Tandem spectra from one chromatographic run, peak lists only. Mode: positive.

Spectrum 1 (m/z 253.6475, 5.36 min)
105.077 363
107.091 384
119.093 361
145.106 259
147.124 326
169.075 399
170.083 381
206.119 306
215.123 299
224.130 999

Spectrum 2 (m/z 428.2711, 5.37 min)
147.123 112
159.122 88
161.138 77
213.169 70
245.156 66
247.174 87
355.266 999
356.269 283
373.277 186
411.223 167

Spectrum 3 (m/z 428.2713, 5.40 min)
85.035 73
147.122 73
159.123 72
161.138 62
213.169 71
245.158 72
355.266 999
356.270 261
373.277 109
411.223 159

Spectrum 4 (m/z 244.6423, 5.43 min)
97.974 275
105.076 388
107.093 321
115.984 253
119.092 276
170.084 504
197.112 234
206.119 391
224.130 999
233.134 290

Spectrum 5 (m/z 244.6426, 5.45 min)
97.975 420
105.077 349
107.092 384
145.106 395
170.084 614
193.042 372
203.064 371
206.119 317
215.124 480
224.130 999

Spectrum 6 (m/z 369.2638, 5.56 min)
95.093 93
133.106 122
147.120 119
157.107 150
159.122 112
334.308 97
351.341 88
355.267 426
367.248 835
369.264 999

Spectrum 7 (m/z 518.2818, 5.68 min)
392.120 234
413.239 394
431.249 700
432.254 178
449.261 999
450.263 263
465.255 251
467.271 714
468.276 266
495.266 152

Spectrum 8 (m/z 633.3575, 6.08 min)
85.036 128
130.092 120
131.092 50
144.106 84
164.042 58
411.258 92
536.239 191
537.237 59
563.376 75
633.359 999

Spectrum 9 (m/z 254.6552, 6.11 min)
93.077 572
95.092 651
105.076 622
107.092 916
170.083 809
177.092 615
184.099 552
197.105 539
217.080 554
225.138 999

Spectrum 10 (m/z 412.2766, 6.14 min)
119.091 106
135.123 166
147.122 154
149.139 128
161.137 127
247.173 143
261.189 102
275.203 121
357.282 999
358.284 277

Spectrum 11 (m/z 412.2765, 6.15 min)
109.108 135
135.122 199
147.123 135
149.138 119
161.137 167
215.184 150
247.173 149
261.190 121
357.282 999
358.285 293

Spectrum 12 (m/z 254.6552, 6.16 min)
91.061 599
105.076 527
107.092 671
109.108 552
119.092 567
147.122 494
170.083 630
207.060 486
217.079 624
225.138 999

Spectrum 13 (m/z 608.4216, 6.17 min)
357.282 999
358.285 291
359.288 45
431.248 172
432.253 55
447.244 98
449.259 459
450.263 128
467.269 235
468.272 78

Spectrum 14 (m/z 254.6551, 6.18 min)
81.077 558
91.061 519
93.077 527
105.077 768
107.092 995
123.045 521
137.060 563
170.082 634
217.080 503
225.138 999

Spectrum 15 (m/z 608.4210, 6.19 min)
357.282 999
358.284 292
359.290 64
431.249 144
432.251 49
447.247 127
449.259 433
450.263 142
467.272 235
468.275 87

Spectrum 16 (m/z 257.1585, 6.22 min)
95.092 425
107.092 479
109.107 354
137.060 371
147.123 351
170.083 508
177.092 507
184.098 354
197.105 337
225.137 999

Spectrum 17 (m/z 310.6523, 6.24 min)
159.122 109
202.023 109
220.033 220
222.049 112
230.016 131
238.043 377
240.058 222
248.028 326
266.037 999
284.049 107

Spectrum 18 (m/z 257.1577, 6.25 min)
93.076 287
95.092 300
107.091 406
143.059 305
170.084 628
177.091 417
184.098 334
197.105 362
216.133 344
225.138 999

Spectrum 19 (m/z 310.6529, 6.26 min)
159.123 112
202.022 149
220.032 287
222.048 115
230.017 192
238.043 393
240.060 301
248.028 421
266.037 999
284.050 139

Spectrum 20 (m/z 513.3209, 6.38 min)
126.029 23
413.239 20
431.243 26
449.259 37
467.269 42
493.294 46
494.294 16
510.326 15
511.306 352
513.320 999

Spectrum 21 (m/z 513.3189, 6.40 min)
329.177 19
415.286 41
431.252 26
449.263 84
467.270 40
493.294 64
495.302 24
510.293 21
511.304 468
513.320 999

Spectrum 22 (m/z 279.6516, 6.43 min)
104.113 462
112.997 247
125.006 344
136.938 327
149.018 263
154.947 247
172.958 268
184.078 999
216.981 379
228.982 288

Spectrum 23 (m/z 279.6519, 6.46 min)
86.104 172
104.113 379
112.997 202
125.005 229
136.937 236
154.946 245
184.079 999
190.968 170
198.972 227
216.982 302

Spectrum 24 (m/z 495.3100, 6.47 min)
130.071 30
165.097 71
184.079 42
188.146 43
222.133 136
327.196 69
335.216 55
411.253 91
449.260 70
495.312 999

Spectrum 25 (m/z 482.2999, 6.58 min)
131.075 72
165.093 76
184.077 48
307.284 65
308.299 999
309.300 278
446.289 102
446.787 120
482.297 786

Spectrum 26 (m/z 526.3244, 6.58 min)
131.076 81
165.097 125
201.103 40
230.122 38
269.169 58
478.209 38
490.317 245
490.815 170
491.323 49
526.324 999

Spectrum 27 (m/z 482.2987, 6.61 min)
107.093 58
160.063 57
163.116 56
308.298 999
309.302 288
333.242 67
446.291 149
446.791 94
479.275 67
482.298 600

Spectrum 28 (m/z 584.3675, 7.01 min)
131.077 147
135.122 25
230.128 25
288.156 25
519.341 31
537.347 34
548.357 229
548.860 204
549.367 45
584.367 999

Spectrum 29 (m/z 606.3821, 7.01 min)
131.072 82
142.944 59
199.026 105
570.370 164
570.874 136
571.375 54
571.867 47
603.391 144
604.380 52
606.377 999

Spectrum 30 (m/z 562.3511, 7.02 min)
103.081 31
131.073 106
259.143 44
367.336 38
429.300 36
526.340 248
526.842 179
527.349 79
559.300 31
562.355 999

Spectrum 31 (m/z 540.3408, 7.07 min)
117.096 26
133.091 22
171.124 23
201.104 23
361.187 20
504.329 60
504.825 53
505.326 28
511.335 19
540.342 999

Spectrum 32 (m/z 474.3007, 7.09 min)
139.027 52
149.100 74
149.136 50
151.081 53
165.095 218
201.009 63
438.293 574
438.791 106
439.293 77
474.302 999

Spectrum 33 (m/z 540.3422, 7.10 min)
142.944 19
395.486 22
477.269 24
501.292 20
504.330 39
504.830 35
511.334 37
511.832 19
535.309 23
540.340 999

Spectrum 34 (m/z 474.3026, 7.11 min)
109.110 74
131.076 85
135.122 68
165.097 289
201.012 86
205.127 77
438.291 376
438.795 175
439.291 88
474.302 999

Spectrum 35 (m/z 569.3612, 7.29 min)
117.094 16
131.077 30
142.942 15
157.127 14
165.096 78
175.138 21
259.137 17
533.353 48
533.855 23
569.361 999

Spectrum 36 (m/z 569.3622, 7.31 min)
117.095 26
131.076 21
142.940 19
165.097 55
361.186 19
533.355 34
533.854 21
535.312 19
540.359 23
569.361 999

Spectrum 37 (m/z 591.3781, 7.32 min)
117.095 23
148.010 38
151.080 85
175.081 22
175.140 30
191.113 40
343.170 23
555.365 42
562.377 34
591.375 999

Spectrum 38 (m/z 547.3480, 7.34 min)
117.097 26
184.076 21
487.286 36
491.288 21
505.324 18
511.332 18
518.351 32
523.333 39
545.355 20
547.348 999

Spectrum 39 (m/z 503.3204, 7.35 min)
122.034 56
447.296 44
467.312 582
467.808 186
468.310 112
500.339 42
501.356 92
503.321 999

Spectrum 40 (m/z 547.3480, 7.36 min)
117.096 23
184.078 52
433.243 41
487.293 40
505.320 18
511.337 21
518.354 24
519.328 22
523.332 19
547.349 999

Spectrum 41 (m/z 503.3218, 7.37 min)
131.079 63
467.312 281
467.814 380
501.354 769
503.321 999

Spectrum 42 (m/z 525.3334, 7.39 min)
104.115 172
125.006 38
184.079 999
185.081 81
258.108 35
341.306 85
496.832 34
506.357 70
507.359 32
525.336 960

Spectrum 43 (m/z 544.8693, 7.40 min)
117.098 578
487.280 999
505.327 485
511.329 411
519.343 539
523.341 788

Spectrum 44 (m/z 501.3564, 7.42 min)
165.096 25
467.313 53
467.825 36
498.313 18
499.337 30
501.358 999

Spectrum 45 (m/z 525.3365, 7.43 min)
104.113 106
125.006 47
184.078 779
341.314 49
389.222 48
496.835 58
505.312 40
525.333 999

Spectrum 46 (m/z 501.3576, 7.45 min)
208.098 39
467.311 102
498.323 48
498.378 35
499.344 74
501.359 999

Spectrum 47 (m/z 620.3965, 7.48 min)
103.081 24
117.098 32
131.078 51
353.206 35
371.211 26
584.382 71
584.892 46
591.386 24
617.429 24
620.396 999

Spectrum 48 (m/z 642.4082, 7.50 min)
117.098 37
131.077 50
165.096 159
175.137 29
199.025 33
469.369 212
470.369 64
606.394 35
606.900 24
642.409 999

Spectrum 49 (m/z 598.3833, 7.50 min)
117.098 27
131.076 26
142.943 18
457.323 19
562.373 84
562.876 73
569.380 47
570.376 25
595.365 23
598.381 999

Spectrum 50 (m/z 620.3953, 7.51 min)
117.096 28
131.075 26
175.139 22
579.336 22
584.385 66
584.887 24
591.396 23
591.899 26
617.394 25
620.395 999

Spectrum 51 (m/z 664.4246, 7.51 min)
87.050 31
117.097 60
175.140 57
233.178 30
628.386 40
635.414 54
661.429 36
662.407 37
664.421 999

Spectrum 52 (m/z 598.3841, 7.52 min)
117.096 21
131.076 13
175.139 21
233.181 15
361.186 11
457.328 14
562.367 27
562.876 20
569.377 17
598.382 999

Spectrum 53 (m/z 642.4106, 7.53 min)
117.098 43
165.096 104
175.136 28
465.370 28
469.366 163
470.370 80
606.865 33
613.404 32
613.904 31
642.407 999

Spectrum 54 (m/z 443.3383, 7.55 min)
93.077 30
121.107 45
135.123 34
151.082 36
165.094 155
175.115 39
179.113 31
187.151 33
441.305 34
443.338 999

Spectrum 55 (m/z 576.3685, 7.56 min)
117.097 18
276.068 16
371.241 14
433.233 14
540.363 37
547.370 30
547.868 13
573.372 15
576.370 999

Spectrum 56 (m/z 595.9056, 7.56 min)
103.047 497
117.097 715
131.075 467
175.139 934
477.268 479
562.872 538
569.369 739
569.884 579
593.357 940
594.354 999

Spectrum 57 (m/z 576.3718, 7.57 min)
99.088 16
103.046 19
117.097 22
375.200 14
491.289 22
540.362 21
540.853 15
547.371 40
574.375 14
576.371 999

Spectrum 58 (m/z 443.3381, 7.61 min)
107.091 84
109.107 51
133.105 43
135.126 64
149.139 53
161.138 66
165.095 154
175.151 65
203.184 65
443.337 999

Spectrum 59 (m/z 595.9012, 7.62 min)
117.097 999
157.127 619
458.339 698
477.260 666
569.370 658
569.889 817

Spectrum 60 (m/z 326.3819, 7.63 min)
186.227 211
326.382 999

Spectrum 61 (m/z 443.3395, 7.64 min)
95.092 56
135.121 55
149.139 43
163.154 43
165.097 153
166.103 36
189.170 37
201.170 38
203.182 56
443.336 999

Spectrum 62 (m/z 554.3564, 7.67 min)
389.260 41
525.360 46
525.856 48
554.356 999

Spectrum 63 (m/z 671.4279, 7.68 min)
117.098 37
131.077 41
635.416 50
671.430 999

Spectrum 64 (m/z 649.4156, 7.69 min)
117.098 60
131.076 47
157.126 24
613.416 54
613.913 45
647.441 27
649.416 999

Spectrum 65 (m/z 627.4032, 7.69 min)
117.097 112
131.077 78
175.138 34
591.388 119
591.902 86
627.404 999

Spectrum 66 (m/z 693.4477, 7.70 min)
117.098 49
131.075 29
175.139 38
306.283 35
371.243 32
377.180 33
657.403 29
690.445 57
691.462 33
693.443 999

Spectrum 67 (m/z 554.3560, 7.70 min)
142.945 52
145.094 52
525.356 77
554.355 999

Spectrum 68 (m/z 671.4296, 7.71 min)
117.095 29
131.076 18
175.136 42
333.155 15
391.202 16
507.280 22
623.350 16
635.406 26
643.418 16
671.428 999

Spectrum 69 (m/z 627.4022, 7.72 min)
117.097 27
131.076 21
157.126 15
233.183 17
591.390 21
591.909 22
593.348 20
598.907 21
624.031 19
627.403 999

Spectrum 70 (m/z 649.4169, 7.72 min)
103.043 17
117.095 17
175.140 35
233.181 19
347.170 18
447.289 16
613.405 36
637.379 16
647.429 23
649.415 999

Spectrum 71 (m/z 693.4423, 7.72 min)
117.098 35
233.183 26
313.203 38
657.393 36
667.377 24
690.441 27
691.279 26
691.436 23
693.442 999

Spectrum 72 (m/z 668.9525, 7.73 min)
117.097 600
131.078 318
175.139 332
187.111 370
233.182 332
635.391 344
642.428 404
642.938 537
665.439 999
665.942 635

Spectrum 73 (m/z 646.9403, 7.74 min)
117.094 864
175.140 999
233.182 581
347.173 539
405.212 655
463.254 720
471.382 562
620.423 576
620.914 850
643.432 878

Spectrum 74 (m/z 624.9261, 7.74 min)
99.087 165
117.097 293
175.140 192
419.226 261
477.270 177
591.890 180
593.361 157
598.907 178
622.028 999
623.040 211

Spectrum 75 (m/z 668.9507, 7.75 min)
117.097 429
175.136 233
642.412 252
665.446 999
665.953 304
666.445 228

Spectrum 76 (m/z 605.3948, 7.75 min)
103.043 28
117.096 43
131.077 22
165.096 122
175.138 28
233.181 21
569.373 40
576.385 31
576.885 26
605.389 999

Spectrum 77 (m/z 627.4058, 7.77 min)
117.098 44
175.139 17
197.119 15
361.188 16
419.231 15
535.301 15
593.352 16
598.399 15
598.903 14
627.403 999

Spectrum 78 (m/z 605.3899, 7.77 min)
131.079 20
165.097 224
166.100 21
175.136 20
375.201 20
433.239 21
576.391 25
576.899 30
603.404 30
605.391 999

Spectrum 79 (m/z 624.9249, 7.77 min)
103.044 358
117.096 342
175.138 323
419.224 220
447.297 211
477.259 201
598.405 358
598.907 259
621.420 304
622.031 999

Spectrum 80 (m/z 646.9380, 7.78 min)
103.048 222
117.098 489
165.096 380
175.138 230
233.172 180
471.381 999
472.387 347
579.339 151
643.436 493
645.397 303

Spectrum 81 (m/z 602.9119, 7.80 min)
117.096 627
157.128 263
165.098 999
175.136 351
247.052 223
433.246 274
471.349 231
491.285 319
549.314 220
576.396 399

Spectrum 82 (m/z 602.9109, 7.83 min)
81.039 551
103.047 426
117.097 590
165.095 999
265.047 464
375.203 475
599.388 546

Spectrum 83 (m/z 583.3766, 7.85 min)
175.141 26
331.177 29
554.376 35
554.880 44
583.378 999

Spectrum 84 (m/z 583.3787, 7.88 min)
339.295 35
389.254 68
447.266 43
554.375 54
583.376 999

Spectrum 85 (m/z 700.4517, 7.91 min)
117.097 79
157.110 21
175.137 23
233.179 25
306.287 22
313.202 19
565.321 20
623.363 27
671.439 21
700.451 999

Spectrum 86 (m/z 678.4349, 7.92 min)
103.045 25
117.096 67
175.139 60
233.180 18
463.251 27
579.302 19
642.924 30
649.440 33
649.923 19
678.440 999

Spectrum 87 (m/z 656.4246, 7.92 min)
99.087 26
117.098 51
131.073 21
175.138 41
233.185 31
313.202 22
620.410 31
653.405 23
656.422 999

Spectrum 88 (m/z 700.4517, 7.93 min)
99.086 20
117.098 64
157.107 21
175.139 45
186.129 24
313.198 27
391.195 28
623.361 34
681.407 25
700.449 999

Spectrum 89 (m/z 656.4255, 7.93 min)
99.088 17
103.045 22
117.098 31
131.078 22
186.129 22
361.191 17
620.421 23
627.422 31
653.400 19
656.424 999

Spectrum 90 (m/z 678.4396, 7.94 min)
115.081 18
117.098 48
175.139 44
186.131 26
347.170 20
405.208 19
637.378 21
642.421 18
649.424 17
678.437 999

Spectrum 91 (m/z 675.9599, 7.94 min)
87.051 461
103.046 561
117.099 999
175.137 561
313.205 380
331.216 419
521.290 403
637.388 457
649.428 419
672.452 849

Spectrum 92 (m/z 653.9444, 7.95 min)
87.052 352
117.098 999
157.108 283
175.140 673
233.176 283
361.192 447
477.264 269
620.923 315
627.423 435
650.431 409

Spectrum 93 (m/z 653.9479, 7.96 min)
87.052 459
99.089 380
103.044 343
117.097 999
175.138 438
233.178 425
389.262 364
627.418 378
651.396 640
652.394 404

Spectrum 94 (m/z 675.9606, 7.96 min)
115.079 403
117.097 956
157.110 529
175.141 999
233.179 746
389.250 450
405.204 422
579.339 438
649.428 513
672.440 545

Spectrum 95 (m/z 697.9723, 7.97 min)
81.040 224
103.045 331
117.095 234
158.081 245
391.195 358
623.367 269
693.966 288
694.466 999
694.960 786
695.455 248

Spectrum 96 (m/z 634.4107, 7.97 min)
87.053 26
103.048 22
117.098 47
175.141 24
233.178 23
313.202 21
389.254 28
631.415 32
631.466 26
634.410 999

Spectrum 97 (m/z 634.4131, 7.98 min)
117.097 41
175.142 23
375.205 25
433.242 18
491.281 28
598.895 23
605.401 29
605.908 23
632.411 21
634.411 999

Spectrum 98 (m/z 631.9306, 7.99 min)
99.088 388
117.098 381
133.093 311
175.138 999
375.201 454
390.260 280
605.413 293
628.423 293
628.913 339
629.452 747

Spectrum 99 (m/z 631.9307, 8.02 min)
87.054 716
99.086 619
103.045 999
117.097 599
157.103 690
175.138 516
353.235 664
491.291 651
549.327 786
628.930 670

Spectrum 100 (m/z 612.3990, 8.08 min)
117.061 29
117.100 40
175.140 38
233.179 42
331.171 26
583.412 45
583.889 30
612.397 999

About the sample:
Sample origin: Mus musculus
Mass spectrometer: impact
Study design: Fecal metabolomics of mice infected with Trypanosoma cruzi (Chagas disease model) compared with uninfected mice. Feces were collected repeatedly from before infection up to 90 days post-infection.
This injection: time: day 0 post-infection; method: LC-MS C18 positive ESI, maXis Impact; material: feces; latitude and longitude as deposited: 32.84 N, 117.26 W; extract: 50% methanol; infection phase: pre; treatment: Trypanosoma cruzi infection (CL+Luc); health: Chagas disease (infected)
Tags: Chagas, fecal, Trypanosoma cruzi
